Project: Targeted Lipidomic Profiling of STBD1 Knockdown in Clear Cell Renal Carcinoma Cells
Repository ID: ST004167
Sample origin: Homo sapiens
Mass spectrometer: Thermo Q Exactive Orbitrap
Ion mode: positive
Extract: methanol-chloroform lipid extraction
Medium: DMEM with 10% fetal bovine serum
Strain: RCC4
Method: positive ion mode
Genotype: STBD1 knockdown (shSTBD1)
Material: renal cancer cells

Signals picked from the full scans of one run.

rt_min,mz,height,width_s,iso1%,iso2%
10.18,1513.171,5.1e4,9,-,-
10.20,540.535,7.6e5,6,31,-
10.20,801.563,3.1e5,9,-,-
10.20,820.585,2.9e5,6,52,-
10.20,562.518,2.3e5,9,-,-
10.20,1466.189,1.4e5,11,111,35
10.20,516.515,1.4e5,8,-,-
10.20,1488.168,8.1e4,9,106,102
10.20,1517.180,6.5e4,12,-,-
10.23,684.557,2.4e5,8,50,-
10.23,784.622,2.2e5,33,66,-
10.23,1492.205,2.1e5,11,79,52
10.23,1265.847,1.9e5,8,76,-
10.23,822.541,1.6e5,11,65,-
10.23,1514.187,1.6e5,11,56,-
10.23,1288.834,1.2e5,6,-,-
10.23,826.546,1.1e5,9,64,-
10.23,1568.136,1.1e5,11,-,-
10.23,1287.827,9.3e4,11,-,-
10.23,811.669,8.7e4,12,-,-
10.23,1532.194,7.7e4,13,-,-
10.23,283.190,7.2e4,35,-,-
10.23,789.087,5.6e4,6,-,-
10.23,241.216,4.9e4,35,-,-
10.23,833.655,4.4e4,12,-,-
10.23,787.572,4.4e4,12,-,-
10.25,784.560,5.2e5,12,52,-
10.25,836.576,4.6e5,11,47,-
10.25,804.591,4.6e5,9,61,-
10.25,689.512,2.2e5,6,-,-
10.25,1132.773,1.9e5,8,-,-
10.25,1546.148,1.2e5,11,77,-
10.25,650.646,1.2e5,6,-,-
10.25,829.799,1.1e5,6,-,-
10.25,773.015,4.1e4,8,-,-
10.25,228.232,3.7e4,21,-,-
10.28,676.528,7.7e5,9,39,-
10.28,1154.755,2.5e5,9,80,38
10.28,1239.834,1.2e5,6,-,-
10.28,698.509,1.1e5,8,43,-
10.28,747.554,1.0e5,12,-,-
10.28,904.562,7.5e4,8,-,-
10.28,1518.219,6.9e4,9,-,-
10.28,1542.209,6.4e4,9,-,-
10.28,1561.134,5.2e4,12,-,-
10.31,792.552,4.9e5,8,46,-
10.31,814.533,1.4e5,6,-,-
10.31,406.398,1.3e5,9,-,-
10.31,1492.105,1.0e5,6,141,50
10.31,253.216,8.2e4,41,-,-
10.31,655.687,6.6e4,8,57,-
10.33,746.511,4.0e5,12,48,-
10.33,269.211,3.7e5,747,-,-
10.33,754.535,2.2e5,11,38,-
10.33,1470.125,2.0e5,8,80,62
10.33,629.550,1.7e5,9,65,-
10.33,814.495,9.5e4,9,-,-
10.33,300.145,9.0e4,20,-,-
10.33,536.577,8.0e4,8,-,-
10.33,729.426,7.9e4,8,-,-
10.33,516.332,5.0e4,14,-,-
10.33,600.468,4.4e4,14,-,-
10.33,721.884,3.4e4,11,-,-
10.36,826.632,7.6e5,12,54,-
10.36,480.309,3.3e5,9,37,-
10.36,1404.083,3.2e5,8,116,53
10.36,1448.142,2.6e5,8,71,42
10.36,803.664,2.6e5,9,45,-
10.36,364.261,1.8e5,11,-,-
10.36,591.535,1.6e5,8,-,-
10.36,1520.137,1.6e5,8,78,-
10.36,1426.062,1.5e5,8,96,-
10.36,740.497,1.3e5,9,-,-
10.36,1435.093,1.0e5,6,-,-
10.36,1523.137,8.0e4,15,-,-
10.36,1462.119,6.2e4,6,-,-
10.36,789.650,6.0e4,6,-,-
10.36,250.988,5.2e4,17,-,-
10.36,299.258,4.8e4,27,-,-
10.36,810.639,4.8e4,12,-,-
10.38,1454.095,5.3e5,8,104,56
10.38,561.525,4.9e5,9,43,-
10.38,732.589,4.5e5,21,53,-
10.38,1504.106,4.0e5,8,81,51
10.38,339.289,3.5e5,9,17,-
10.38,462.298,3.1e5,9,37,-
10.38,862.632,3.1e5,11,56,-
10.38,611.540,2.9e5,8,60,-
10.38,1498.157,2.5e5,8,81,43
10.38,1476.075,2.4e5,8,87,47
10.38,593.635,2.4e5,6,-,-
10.38,888.644,2.3e5,15,57,-
10.38,484.282,2.2e5,8,-,-
10.38,502.293,2.0e5,8,-,-
10.38,853.680,1.8e5,8,81,-
10.38,1484.109,1.4e5,8,75,66
10.38,1510.118,1.3e5,12,-,-
10.38,790.806,1.3e5,32,-,-
10.38,361.273,1.3e5,6,-,-
10.38,1430.095,1.3e5,8,98,63
10.38,790.512,1.3e5,8,-,-
10.38,1474.155,1.2e5,6,79,-
10.38,1499.063,8.5e4,6,-,-
10.38,716.559,8.4e4,15,-,-
10.38,1496.134,8.3e4,11,104,-
10.38,243.123,5.3e4,9,-,-
10.38,571.461,5.1e4,12,-,-
10.38,327.216,4.3e4,11,-,-
10.38,1533.125,4.0e4,8,-,-
10.38,237.221,3.8e4,12,-,-
10.41,550.629,8.9e5,6,42,-
10.41,781.591,4.9e5,9,-,-
10.41,966.686,3.5e5,8,48,-
10.41,796.525,3.4e5,12,41,-
10.41,1530.124,2.8e5,6,63,-
10.41,1480.110,2.8e5,6,104,68
10.41,1526.089,1.6e5,6,-,-
10.41,1502.088,1.5e5,8,81,-
10.41,392.292,1.1e5,11,-,-
10.41,1524.170,1.0e5,14,136,-
10.41,780.551,1.0e5,14,55,-
10.41,731.569,9.6e4,6,-,-
10.41,864.511,8.0e4,14,-,-
10.41,502.316,6.8e4,14,-,-
10.41,271.227,6.8e4,44,-,-
10.41,808.479,5.8e4,9,-,-
10.41,318.300,5.4e4,14,-,-
10.41,605.551,5.3e4,11,-,-
10.43,750.538,6.3e5,11,59,-
10.43,940.670,5.7e5,6,56,-
10.43,678.543,4.5e5,9,41,-
10.43,918.688,2.3e5,6,-,-
10.43,510.525,2.0e5,6,-,-
10.43,430.426,1.7e5,8,59,-
10.43,806.606,1.7e5,11,61,-
10.43,659.598,1.7e5,9,44,-
10.43,822.540,1.5e5,9,-,-
10.43,859.845,1.5e5,6,-,-
10.43,587.540,1.3e5,11,-,-
10.43,637.555,9.9e4,6,-,-
10.43,700.526,7.8e4,5,-,-
10.43,1528.101,7.4e4,12,-,-
10.43,824.554,7.1e4,9,-,-
10.43,341.232,6.1e4,20,-,-
10.43,829.680,5.3e4,12,-,-
10.46,912.646,3.0e5,11,64,27
10.46,772.527,1.7e5,9,51,-
10.46,406.329,1.5e5,12,-,-
10.46,707.714,5.1e4,6,-,-
10.46,228.105,4.3e4,35,-,-
10.49,886.630,7.1e5,9,60,-
10.49,725.564,1.2e5,15,-,-
10.49,1534.117,7.5e4,23,-,-
10.51,589.481,6.3e5,8,39,-
10.51,781.621,3.4e5,6,44,-
10.51,807.636,2.6e5,9,44,-
10.51,639.496,1.4e5,6,-,-
10.54,759.638,9.4e5,11,45,18
10.54,726.541,5.9e5,9,42,-
10.54,992.701,4.4e5,6,55,-
10.54,852.569,4.1e5,8,54,-
10.54,636.677,2.7e5,9,43,-
10.54,563.539,2.1e5,12,36,-
10.54,762.673,1.9e5,9,-,-
10.54,748.522,1.4e5,9,-,-
10.54,1512.137,1.3e5,8,57,109
10.54,1536.131,1.1e5,12,-,-
10.54,852.649,1.0e5,12,-,-
10.54,1511.122,7.8e4,12,-,-
10.54,1488.130,5.7e4,11,-,-
10.54,285.242,5.3e4,9,-,-
10.54,239.148,4.7e4,11,-,-
10.56,970.720,2.9e5,9,71,-
10.56,665.511,2.4e5,11,40,-
10.56,569.463,8.8e4,12,85,-
10.56,1535.124,6.7e4,12,-,-
10.59,660.556,2.8e5,9,51,-
10.59,798.091,2.4e5,11,110,-
10.59,777.559,2.2e5,15,-,-
10.59,1538.148,1.5e5,8,114,-
10.59,847.673,1.4e5,4,-,-
10.59,1491.157,1.4e5,8,141,104
10.59,846.670,1.3e5,8,-,-
10.59,762.543,1.3e5,8,-,-
10.59,1586.150,1.3e5,8,87,-
10.59,1563.151,7.6e4,8,-,-
10.61,758.606,7.6e5,12,44,-
10.61,1550.212,6.6e5,8,118,66
10.61,844.609,4.8e5,17,68,34
10.61,1542.183,3.8e5,6,89,-
10.61,524.540,3.5e5,6,37,-
10.61,1205.909,3.2e5,12,-,-
10.61,1572.194,3.0e5,9,131,82
10.61,1516.166,2.8e5,8,-,-
10.61,1568.198,2.5e5,8,89,-
10.61,802.571,2.5e5,14,55,-
10.61,1191.397,2.3e5,11,77,-
10.61,1564.163,2.2e5,11,-,-
10.61,613.555,2.0e5,6,-,-
10.61,1566.175,1.9e5,8,-,-
10.61,1534.216,1.9e5,8,96,58
10.61,1518.180,1.7e5,6,-,-
10.61,1590.181,1.6e5,11,99,-
10.61,452.395,1.1e5,9,-,-
10.64,1204.405,4.7e5,10,175,-
10.64,833.650,3.9e5,18,54,23
10.64,820.588,1.8e5,8,-,-
10.64,1206.412,1.8e5,9,-,-
10.64,489.945,1.3e5,46,80,-
10.64,1558.191,1.2e5,8,-,-
10.66,1624.225,4.4e5,10,93,51
10.66,1217.914,3.9e5,9,82,-
10.66,916.678,2.2e5,14,62,-
10.66,314.269,8.9e4,47,-,-
10.66,866.591,7.6e4,18,-,-
10.66,203.655,7.6e4,6,-,-
10.69,785.654,8.1e5,20,47,-
10.69,1217.413,5.4e5,8,59,-
10.69,1336.224,3.1e5,6,74,-
10.69,1185.044,2.0e5,6,-,-
10.69,1183.397,1.3e5,14,-,-
10.69,1238.397,1.2e5,9,-,-
10.69,614.484,9.4e4,20,-,-
10.69,277.216,7.9e4,15,-,-
10.69,302.305,6.3e4,40,-,-
10.71,522.565,8.2e5,6,-,-
10.71,822.663,6.4e5,8,48,-
10.71,868.558,3.7e5,17,56,68
10.71,904.602,3.3e5,15,60,-
10.71,824.109,3.2e5,15,105,-
10.71,807.635,2.1e5,14,-,-
10.71,872.569,1.7e5,14,-,-
10.71,848.616,1.4e5,15,84,-
10.71,584.471,1.1e5,29,-,-
10.71,229.143,6.8e4,14,-,-
10.74,822.601,9.1e5,8,78,36
10.74,804.590,4.8e5,8,61,-
10.74,895.577,2.7e5,17,44,-
10.74,844.643,2.5e5,9,-,-
10.74,852.588,2.1e5,14,-,-
10.74,946.574,1.6e5,18,63,-
10.74,894.570,1.4e5,18,-,-
10.74,620.598,1.3e5,11,-,-
10.74,255.195,1.2e5,4,-,-
10.76,1376.144,2.5e5,6,94,-
10.76,610.588,1.4e5,6,-,-
10.79,615.496,5.3e5,8,37,-
10.79,579.619,3.9e5,8,38,-
10.79,631.470,1.1e5,8,-,-
10.79,665.655,1.1e5,6,-,-
10.79,840.578,5.8e4,6,-,-
10.81,820.621,4.8e5,11,53,-
10.81,742.536,2.6e5,6,49,-
10.81,579.534,1.3e5,6,-,-
10.81,846.672,1.1e5,8,-,-
10.81,764.519,9.8e4,6,-,-
10.81,413.266,5.3e4,8,-,-
10.84,699.554,5.0e5,6,44,-
10.84,782.604,4.2e5,19,47,-
10.84,782.568,4.0e5,25,-,-
10.84,942.687,1.7e5,6,-,-
10.84,968.701,1.4e5,9,-,-
10.84,1593.247,9.9e4,6,-,-
10.84,437.435,8.1e4,15,-,-
10.84,920.705,7.8e4,6,-,-
10.84,657.486,7.4e4,17,-,-
10.84,548.949,5.3e4,6,-,-
10.87,641.512,5.6e5,8,-,-
10.87,782.651,4.3e5,6,41,-
10.87,738.624,4.2e5,8,61,-
10.87,786.638,3.2e5,15,30,-
10.87,636.557,3.2e5,8,33,-
10.87,776.559,3.2e5,12,-,-
10.87,863.634,2.0e5,17,-,-
10.87,764.641,1.8e5,8,-,-
10.87,1578.145,1.6e5,8,97,63
10.87,1359.852,1.1e5,8,121,-
10.87,1604.163,5.5e4,12,121,-
10.87,780.552,5.1e4,20,-,-
10.87,474.286,4.8e4,76,-,-
10.87,439.382,4.0e4,36,-,-
10.89,756.635,9.3e5,8,49,14
10.89,846.637,4.6e5,12,55,-
10.89,1556.163,4.2e5,8,64,49
10.89,622.662,3.3e5,12,40,-
10.89,1582.179,1.9e5,8,79,37
10.89,1558.078,1.8e5,11,72,-
10.89,823.641,1.6e5,11,-,-
10.89,829.799,1.5e5,20,63,-
10.89,1486.957,1.4e5,6,-,-
10.89,569.463,1.3e5,14,68,-
10.89,819.288,1.0e5,8,-,-
10.89,836.652,1.0e5,8,-,-
10.89,1522.117,9.7e4,8,114,-
10.89,751.562,9.6e4,28,-,-
10.89,690.544,9.4e4,6,-,-
10.89,1291.861,9.0e4,9,-,-
10.89,1530.144,8.2e4,8,51,-
10.89,764.774,7.3e4,31,-,-
10.89,584.970,6.9e4,12,-,-
10.89,868.620,5.8e4,11,-,-
10.89,763.777,5.6e4,33,-,-
10.89,758.762,4.5e4,16,-,-
10.89,281.247,4.3e4,12,-,-
10.89,265.180,3.9e4,36,-,-
10.92,1514.115,9.4e5,9,101,48
10.92,776.617,8.2e5,9,51,-
10.92,787.670,6.3e5,8,-,-
10.92,824.653,4.9e5,11,58,17
10.92,1534.179,4.5e5,8,90,45
10.92,847.689,4.3e5,8,44,-
10.92,1518.147,3.5e5,8,92,42
10.92,1536.098,3.1e5,9,106,71
10.92,677.692,3.0e5,6,43,-
10.92,784.528,2.5e5,8,56,-
10.92,1560.198,1.8e5,6,103,-
10.92,1500.138,1.8e5,8,107,-
10.92,592.567,1.4e5,6,-,-
10.92,369.352,1.1e5,9,-,-
10.92,731.520,1.1e5,11,127,-
10.92,366.139,9.1e4,8,-,-
10.92,852.504,7.6e4,11,-,-
10.92,680.481,7.0e4,25,-,-
10.92,1508.164,6.8e4,11,87,-
10.92,571.461,6.6e4,12,-,-
10.92,681.485,6.0e4,9,-,-
10.92,265.216,5.4e4,20,-,-
10.92,707.541,4.1e4,8,-,-
10.94,794.567,4.3e5,16,54,-
10.94,1540.129,2.3e5,8,77,-
10.94,631.566,2.1e5,11,55,-
10.94,574.556,1.9e5,6,-,-
10.94,614.549,1.9e5,8,52,-
10.94,665.510,1.6e5,8,-,-
10.94,859.845,9.3e4,11,-,-
10.94,707.797,7.7e4,8,-,-
10.94,640.565,7.6e4,12,-,-
10.94,830.523,7.5e4,12,-,-
10.94,703.575,7.4e4,16,-,-
10.94,1562.112,6.9e4,8,73,-
10.94,994.717,6.9e4,11,61,-
10.97,808.667,6.8e5,8,41,-
10.97,790.532,6.6e5,15,49,12
10.97,761.654,5.7e5,8,48,12
10.97,980.701,4.7e5,6,58,-
10.97,862.630,4.0e5,17,-,-
10.97,632.635,2.4e5,8,46,-
10.97,958.719,2.2e5,6,-,-
10.97,794.686,1.6e5,6,-,-
10.97,783.637,1.6e5,8,-,-
10.97,738.542,1.4e5,11,-,-
10.97,535.593,1.2e5,8,-,-
10.97,974.750,8.5e4,6,-,-
10.97,765.776,6.3e4,14,-,-
10.97,646.614,5.6e4,8,-,-
10.97,563.443,5.1e4,6,-,-
10.97,806.568,5.0e4,11,-,-
10.97,978.884,4.5e4,19,-,-
10.97,227.128,3.9e4,29,-,-
10.99,1287.830,7.7e5,8,71,31
10.99,790.656,2.7e5,6,50,-
10.99,812.702,1.9e5,8,-,-
10.99,858.522,1.7e5,17,53,-
10.99,1247.838,1.5e5,8,-,-
10.99,1070.877,1.1e5,8,54,-
10.99,536.614,9.8e4,8,-,-
10.99,647.502,9.6e4,6,38,-
10.99,1309.812,8.6e4,6,-,-
10.99,912.647,7.3e4,8,-,-
10.99,385.274,6.4e4,8,-,-
10.99,705.735,5.6e4,19,-,-
10.99,490.446,5.5e4,13,-,-
10.99,848.617,4.4e4,9,-,-
10.99,328.257,3.1e4,14,-,-
11.02,739.571,1.5e5,6,-,-
11.02,561.609,1.4e5,6,-,-
11.02,895.577,6.3e4,8,-,-
11.02,926.510,5.9e4,20,-,-
11.02,848.494,4.6e4,8,-,-
11.05,641.512,5.4e5,11,41,11
11.05,623.645,2.3e5,6,45,-
11.05,662.693,2.2e5,11,59,-
11.05,821.654,1.9e5,18,55,-
11.05,577.481,1.4e5,6,-,-
11.05,816.550,1.1e5,19,-,-
11.05,733.727,1.1e5,9,-,-
11.05,868.559,4.7e4,16,-,-
11.05,703.719,4.4e4,8,-,-
11.05,884.538,4.0e4,9,-,-
11.07,799.670,4.9e5,11,57,16
11.07,406.329,2.8e5,126,-,-
11.07,673.517,8.4e4,6,-,-
11.07,1066.846,6.1e4,6,-,-
11.07,350.267,5.0e4,118,-,-
11.07,779.578,4.9e4,11,-,-
11.10,626.515,6.6e5,6,40,-
11.10,609.535,6.0e5,6,-,-
11.10,1198.093,5.3e5,6,69,-
11.10,848.654,3.5e5,21,51,-
11.10,605.586,2.8e5,6,-,-
